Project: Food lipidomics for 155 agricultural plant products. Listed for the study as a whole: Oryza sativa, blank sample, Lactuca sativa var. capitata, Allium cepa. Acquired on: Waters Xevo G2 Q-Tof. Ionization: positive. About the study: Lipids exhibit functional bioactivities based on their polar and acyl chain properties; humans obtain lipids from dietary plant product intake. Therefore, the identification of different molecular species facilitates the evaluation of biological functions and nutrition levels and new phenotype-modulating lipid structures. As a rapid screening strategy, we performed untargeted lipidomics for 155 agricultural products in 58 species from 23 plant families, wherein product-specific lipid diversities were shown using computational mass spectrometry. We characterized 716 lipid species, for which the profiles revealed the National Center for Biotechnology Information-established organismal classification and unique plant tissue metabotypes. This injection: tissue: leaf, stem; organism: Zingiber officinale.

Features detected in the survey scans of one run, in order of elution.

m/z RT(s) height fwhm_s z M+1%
111.095 537 3.9e2 2 - -
423.397 537 9.1e2 2 - -
838.786 537 8.5e2 6 - -
895.800 537 6.8e2 2 - -
890.819 537 6.0e2 2 - -
880.843 537 5.5e2 2 - -
881.763 537 4.7e2 4 - -
852.803 537 3.5e2 2 - -
932.854 537 3.4e2 2 - -
691.502 537 5.8e2 2 - -
879.813 537 5.4e2 10 - -
838.798 538 9.3e2 1 - -
905.836 538 8.0e2 1 - -
817.716 538 6.4e2 2 - -
959.867 538 4.1e2 3 - -
149.023 538 7.7e2 4 - -
682.652 538 4.9e2 2 - -
715.525 538 4.0e2 4 - -
1347.283 538 3.6e2 2 - -
860.871 538 3.5e2 3 - -
205.195 538 5.4e2 2 - -
118.086 538 4.7e2 1 - -
919.837 538 1.3e3 3 - -
718.649 538 5.5e2 2 - -
724.675 538 4.1e2 2 - -
1331.248 538 3.4e2 6 - -
764.761 538 3.2e2 3 - -
919.855 539 1.4e3 4 - -
690.507 539 1.0e3 9 - -
191.181 539 1.2e3 5 - -
338.338 539 5.6e2 2 - -
735.665 539 4.8e2 1 - -
575.507 539 4.3e2 5 - -
838.756 539 3.7e2 2 - -
721.669 539 3.5e2 5 1 49
852.792 539 3.4e2 3 - -
733.647 539 3.3e2 2 - -
1357.249 539 7.3e2 3 1 61
708.675 539 5.9e2 2 - -
369.352 539 4.1e2 4 - -
1348.285 539 3.7e2 3 - -
943.835 539 7.5e2 4 - -
666.624 539 4.5e2 4 - -
399.391 539 4.1e2 4 - -
810.789 539 3.3e2 2 - -
706.654 540 7.0e2 3 - -
872.573 540 5.4e2 4 - -
183.149 540 5.3e2 5 - -
338.344 540 4.2e2 6 - -
698.594 540 3.4e2 4 - -
796.725 540 3.4e2 7 - -
205.199 540 3.4e2 4 - -
149.929 541 7.5e2 4 - -
734.675 542 1.2e3 7 - -
395.366 542 1.2e3 5 - -
714.534 542 4.2e2 4 - -
392.288 542 4.2e2 6 - -
545.508 542 9.2e2 4 1 41
167.037 542 4.3e2 4 - -
301.210 542 3.2e2 4 - -
207.160 542 3.2e2 4 - -
167.034 543 3.8e2 7 - -
865.817 543 3.3e2 4 - -
918.821 543 5.3e2 2 - -
733.665 543 5.0e2 6 - -
969.891 543 3.7e2 1 - -
199.174 543 3.4e2 5 - -
758.574 543 4.7e2 7 - -
708.659 543 3.8e2 2 - -
928.835 543 3.6e2 4 - -
1260.066 543 3.6e2 2 - -
190.961 543 6.5e2 2 - -
735.674 543 5.4e2 7 - -
1243.051 544 7.3e2 4 - -
875.834 544 5.6e2 2 - -
970.872 544 4.6e2 3 - -
1023.873 544 3.8e2 3 - -
720.673 544 7.5e2 4 - -
716.514 544 3.3e2 2 - -
714.504 544 7.4e2 8 - -
170.155 544 5.7e2 2 - -
188.961 544 5.2e2 5 - -
301.215 544 4.3e2 1 - -
183.148 544 3.7e2 3 - -
536.433 544 3.6e2 2 - -
876.812 545 7.4e2 2 - -
838.806 545 5.3e2 2 - -
1337.149 545 3.9e2 1 - -
871.552 545 3.7e2 2 - -
864.813 545 7.1e2 2 - -
707.646 545 7.0e2 4 - -
125.109 545 5.2e2 3 - -
735.684 545 4.5e2 2 - -
129.102 545 3.8e2 2 - -
715.507 545 3.6e2 4 - -
706.652 545 1.2e3 4 - -
865.803 545 5.1e2 3 - -
199.170 545 3.2e2 3 - -
169.135 546 1.2e3 8 - -
1242.033 546 6.8e2 4 - -
171.152 546 6.4e2 3 - -
1260.054 546 5.6e2 3 1 116
1023.904 546 5.0e2 2 - -
396.377 546 4.1e2 3 - -
1022.867 546 3.6e2 2 - -
852.782 546 4.3e2 1 - -
149.933 546 9.0e2 5 - -
301.218 546 7.9e2 2 - -
1242.056 546 7.6e2 5 - -
714.511 546 6.7e2 3 - -
758.567 547 6.4e2 2 - -
864.813 547 3.2e2 2 - -
930.830 547 6.9e2 3 1 42
391.290 547 1.0e3 2 - -
183.151 547 7.7e2 3 - -
876.798 547 3.8e2 3 - -
691.511 547 3.5e2 5 - -
871.573 548 5.4e2 2 1 85
708.658 548 3.4e2 2 - -
970.881 548 1.0e3 4 - -
748.683 548 7.1e2 2 1 33
392.287 548 6.7e2 2 - -
864.789 548 6.7e2 1 - -
782.568 548 4.7e2 2 - -
410.395 548 3.4e2 4 - -
575.505 548 3.2e2 2 - -
969.827 548 9.6e2 1 - -
190.958 548 8.9e2 7 - -
929.809 548 8.0e2 3 - -
139.125 548 4.9e2 2 - -
125.106 548 4.4e2 2 - -
996.897 548 4.3e2 2 - -
151.125 548 3.5e2 2 - -
971.897 548 5.3e2 3 - -
338.344 548 3.9e2 4 - -
536.435 549 6.1e2 1 - -
137.108 549 4.4e2 4 - -
734.685 549 4.2e2 2 - -
707.658 549 3.6e2 3 - -
129.104 549 3.3e2 4 - -
969.882 549 1.0e3 4 - -
929.842 549 1.5e3 4 1 40
170.130 549 1.3e3 9 - -
114.089 550 5.6e2 2 - -
719.460 550 3.9e2 3 - -
993.835 550 3.7e2 2 - -
1243.047 550 3.6e2 2 - -
149.022 550 7.6e2 4 - -
169.129 550 7.0e2 2 - -
706.656 550 6.3e2 2 - -
832.727 550 4.3e2 2 - -
410.382 550 4.5e2 2 - -
111.095 550 5.6e2 3 - -
716.516 550 4.4e2 2 - -
970.894 551 7.9e2 3 - -
850.761 551 4.6e2 2 - -
708.654 551 3.4e2 3 - -
151.129 551 4.4e2 2 - -
1351.389 551 4.7e2 1 - -
712.500 551 5.9e2 2 - -
893.544 551 4.0e2 3 - -
852.818 551 3.4e2 2 - -
749.794 552 6.7e2 1 - -
996.893 552 3.2e2 2 - -
969.899 552 7.8e2 1 - -
892.800 552 6.6e2 2 - -
690.517 552 5.2e2 2 - -
891.825 552 4.9e2 3 - -
852.789 552 4.7e2 2 - -
427.367 552 4.0e2 2 - -
708.637 552 4.2e2 2 - -
851.766 552 5.3e2 2 - -
155.116 552 4.7e2 2 - -
695.466 552 3.4e2 2 - -
874.799 552 3.4e2 1 - -
758.566 553 6.8e2 5 - -
155.122 553 3.6e2 2 - -
722.666 553 9.4e2 2 - -
682.644 553 7.0e2 3 - -
871.583 553 4.8e2 4 - -
695.650 553 4.3e2 4 - -
782.581 553 3.1e2 3 - -
871.569 553 5.7e2 3 - -
829.725 553 5.3e2 2 - -
876.792 553 4.9e2 2 - -
1034.877 553 5.6e2 2 - -
712.473 553 4.3e2 2 - -
749.760 553 4.1e2 1 - -
989.896 553 3.8e2 1 - -
829.706 554 6.0e2 4 - -
171.151 554 5.7e2 3 - -
391.286 554 1.4e3 4 - -
853.802 554 7.8e2 3 - -
409.390 554 4.4e2 2 - -
889.744 554 3.9e2 2 - -
997.810 554 3.3e2 1 - -
852.783 555 1.1e3 3 - -
673.484 555 3.2e2 1 - -
169.134 555 9.5e2 5 - -
155.116 555 4.9e2 1 - -
747.612 555 4.4e2 3 - -
893.542 555 4.3e2 7 - -
894.553 555 4.2e2 1 - -
893.825 555 3.9e2 2 - -
427.368 555 3.5e2 3 - -
994.848 555 9.5e2 8 - -
190.963 555 6.6e2 2 - -
427.377 555 4.1e2 3 - -
833.740 555 3.9e2 2 - -
1033.854 555 6.1e2 4 - -
708.664 555 5.5e2 2 - -
722.679 555 5.0e2 1 - -
392.289 555 4.4e2 3 - -
706.655 555 3.9e2 2 - -
693.627 555 3.6e2 3 - -
691.500 555 3.1e2 3 - -
697.468 556 4.9e2 2 - -
114.093 556 4.3e2 2 - -
994.863 556 9.7e2 5 - -
688.508 556 4.9e2 2 - -
575.508 556 3.9e2 2 - -
170.127 556 1.0e3 4 - -
1034.869 556 7.6e2 2 - -
890.766 556 7.5e2 2 - -
920.875 556 3.1e2 3 - -
128.106 556 6.4e2 3 - -
171.150 556 4.7e2 4 - -
694.658 556 4.7e2 2 - -
894.831 556 3.6e2 3 - -
889.789 556 3.5e2 2 - -
782.578 556 3.2e2 2 - -
695.454 556 3.2e2 3 - -
682.620 557 7.1e2 1 - -
715.504 557 4.5e2 4 - -
879.840 557 1.3e3 3 - -
853.791 557 7.0e2 2 - -
893.815 557 5.1e2 2 - -
190.954 557 4.6e2 2 - -
691.511 557 3.7e2 3 - -
139.123 557 3.5e2 3 - -
889.768 557 8.0e2 2 - -
692.637 557 5.9e2 3 - -
880.825 557 5.6e2 5 - -
716.528 557 4.1e2 3 - -
714.506 558 1.1e3 7 - -
155.118 558 4.3e2 2 - -
575.494 558 3.8e2 2 - -
848.739 558 1.1e3 3 - -
955.863 558 4.2e2 2 - -
989.925 558 4.1e2 2 - -
721.665 558 3.8e2 3 - -
905.852 558 3.3e2 3 - -
890.781 558 1.0e3 1 - -
409.378 558 7.1e2 4 - -
888.758 558 3.9e2 2 - -
919.844 558 3.7e2 2 - -
876.799 558 3.3e2 2 - -
279.154 558 4.8e2 3 - -
891.802 558 4.6e2 3 - -
536.441 558 4.4e2 4 - -
1034.875 559 5.4e2 3 - -
905.821 559 5.3e2 1 - -
876.769 559 4.6e2 2 - -
171.145 559 3.7e2 2 - -
1243.064 559 3.7e2 5 - -
758.587 559 3.5e2 4 - -
829.704 559 1.6e3 5 - -
988.926 559 5.2e2 8 - -
834.743 559 4.8e2 3 - -
716.514 559 4.3e2 1 - -
1260.066 559 4.1e2 2 - -
853.701 559 4.0e2 5 - -
690.503 560 1.0e3 6 - -
920.839 560 5.4e2 2 - -
427.383 560 4.7e2 3 - -
1261.038 560 4.7e2 2 - -
338.342 560 3.2e2 8 - -
1260.075 560 7.1e2 3 - -
167.035 560 4.7e2 8 - -
715.508 560 6.6e2 1 - -
720.647 560 5.0e2 4 - -
114.094 560 3.4e2 3 - -
423.397 561 1.2e3 3 - -
1261.064 561 9.0e2 1 1 20
690.511 561 8.3e2 9 - -
125.107 561 4.2e2 10 - -
391.283 561 1.2e3 13 - -
904.804 561 7.5e2 8 - -
714.492 561 6.7e2 6 - -
151.124 561 4.9e2 9 - -
890.788 561 8.4e2 2 - -
188.959 561 7.8e2 9 - -
785.530 561 4.2e2 5 - -
1526.349 561 3.6e2 4 - -
188.955 562 4.4e2 3 - -
720.674 562 3.3e2 3 - -
735.684 563 9.8e2 7 - -
708.664 563 6.6e2 5 - -
866.817 563 4.1e2 5 - -
183.151 563 3.2e2 7 - -
736.692 564 1.6e3 5 1 43
722.680 564 9.3e2 6 1 55
125.103 564 4.8e2 8 - -
722.714 564 3.1e2 7 - -
819.778 565 8.5e2 5 - -
818.788 565 8.4e2 7 - -
946.869 565 4.0e2 7 - -
1376.209 565 3.8e2 6 - -
301.214 566 4.6e2 6 - -
716.520 566 3.3e2 6 - -
737.682 567 4.1e2 3 - -
699.601 567 4.0e2 7 - -
129.104 567 3.6e2 3 - -
536.446 567 3.6e2 7 - -
791.786 567 5.1e2 4 - -
1374.306 567 4.4e2 2 - -
931.863 567 3.9e2 3 - -
905.837 567 1.2e3 3 - -
167.033 567 3.3e2 3 - -
427.383 568 4.2e2 9 - -
708.676 568 3.9e2 2 - -
831.787 568 3.7e2 3 - -
183.148 568 5.5e2 2 - -
792.769 568 3.6e2 2 - -
906.843 568 9.3e2 1 - -
338.348 568 3.9e2 2 - -
893.549 568 3.8e2 2 - -
170.129 568 1.3e3 7 - -
930.846 568 5.2e2 3 - -
905.853 568 5.0e2 3 - -
392.278 569 5.6e2 1 - -
712.506 570 3.4e2 2 - -
279.168 570 3.3e2 2 - -
147.931 570 1.0e3 18 - -
791.769 570 3.5e2 1 - -
125.107 570 4.9e2 2 - -
872.574 570 4.9e2 2 - -
129.105 570 4.7e2 1 - -
697.485 570 3.4e2 2 - -
169.133 570 1.0e3 18 - -
546.504 570 6.1e2 3 - -
759.573 570 4.0e2 1 - -
149.023 571 9.1e2 2 - -
398.379 571 6.3e2 2 - -
427.373 571 4.2e2 4 - -
824.782 571 3.4e2 2 - -
871.583 571 4.3e2 2 - -
714.513 571 9.1e2 3 - -
1331.263 571 3.1e2 2 - -
695.639 572 7.8e2 2 - -
716.518 572 3.6e2 3 1 50
690.511 572 8.3e2 6 - -
545.508 572 1.2e3 5 - -
139.123 572 4.9e2 2 - -
1427.380 572 3.5e2 3 - -
758.575 572 5.1e2 4 - -
114.088 572 4.6e2 1 - -
962.896 572 3.7e2 2 - -
860.814 572 3.2e2 3 - -
149.931 573 8.9e2 6 - -
1426.415 573 3.9e2 3 - -
188.957 573 6.7e2 4 - -
427.375 573 5.1e2 5 - -
171.146 573 4.1e2 1 - -
128.107 573 5.0e2 3 - -
930.866 574 3.3e2 4 - -
409.383 574 1.1e3 4 - -
142.123 574 4.2e2 2 - -
183.151 575 5.2e2 6 - -
1426.390 575 3.8e2 6 - -
956.856 575 3.6e2 2 - -
169.137 575 5.2e2 4 - -
998.901 575 4.1e2 5 - -
338.340 575 3.7e2 6 - -
427.365 575 3.4e2 3 - -
782.723 575 4.7e2 2 - -
968.865 575 3.7e2 3 - -
392.282 575 3.6e2 2 - -
199.171 575 4.6e2 2 - -
871.566 575 4.3e2 3 - -
871.590 576 6.9e2 1 - -
997.904 576 4.7e2 1 - -
831.710 576 3.7e2 2 - -
545.498 576 6.1e2 2 - -
673.477 576 3.7e2 2 - -
410.389 576 4.3e2 2 - -
111.088 576 4.4e2 2 - -
409.375 577 9.6e2 1 - -
747.610 577 7.2e2 1 - -
129.102 577 4.6e2 7 - -
956.873 577 7.9e2 3 - -
149.927 577 6.9e2 2 - -
149.024 577 6.2e2 4 - -
427.382 577 4.4e2 3 - -
957.854 577 5.6e2 4 - -
171.149 578 5.0e2 4 - -
893.550 578 3.6e2 2 - -
125.109 578 3.8e2 3 - -
871.583 578 5.9e2 2 1 54
716.510 578 5.8e2 2 - -
